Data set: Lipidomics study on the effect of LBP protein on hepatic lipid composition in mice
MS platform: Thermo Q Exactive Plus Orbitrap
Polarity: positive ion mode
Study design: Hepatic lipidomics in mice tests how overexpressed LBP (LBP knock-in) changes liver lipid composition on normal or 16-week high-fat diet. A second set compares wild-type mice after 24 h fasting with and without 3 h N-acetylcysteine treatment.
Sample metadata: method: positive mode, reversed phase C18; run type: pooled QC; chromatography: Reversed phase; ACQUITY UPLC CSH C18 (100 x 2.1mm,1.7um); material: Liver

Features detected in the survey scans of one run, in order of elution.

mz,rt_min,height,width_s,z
902.813,12.40,3.1e6,10,-
900.800,12.40,2.9e6,9,1
904.828,12.40,1.9e6,12,-
678.650,12.40,1.3e6,5,-
926.814,12.40,1.1e6,7,1
906.843,12.40,8.3e5,17,-
804.643,12.42,1.1e6,5,1
793.556,12.42,9.3e5,43,-
960.733,12.44,1.0e7,5,1
669.543,12.44,7.9e6,6,1
742.597,12.44,3.3e6,5,1
858.637,12.44,2.2e6,6,1
685.516,12.44,2.0e6,5,-
849.681,12.44,1.8e6,7,-
770.628,12.44,1.3e6,6,-
926.744,12.44,1.0e6,22,-
213.163,12.44,8.2e5,6,-
900.725,12.44,8.2e5,23,-
874.783,12.46,4.5e6,11,1
872.770,12.46,2.9e6,10,1
877.803,12.46,2.0e6,15,-
898.783,12.46,1.9e6,12,1
903.818,12.46,1.9e6,10,-
848.767,12.46,1.2e6,12,-
849.771,12.46,1.1e6,11,1
860.730,12.46,1.1e6,13,1
896.768,12.46,9.4e5,12,-
928.831,12.46,9.2e5,18,-
830.660,12.46,8.3e5,12,-
855.691,12.48,1.2e6,6,1
1602.359,12.50,1.2e7,5,1
200.418,12.50,1.0e7,6,2
200.424,12.50,5.9e6,6,2
200.668,12.50,5.4e6,6,-
839.638,12.50,5.2e6,6,1
676.586,12.50,4.2e6,8,1
788.614,12.50,3.2e6,32,-
200.674,12.50,2.9e6,6,-
1625.342,12.50,1.7e6,6,-
835.601,12.50,1.6e6,41,1
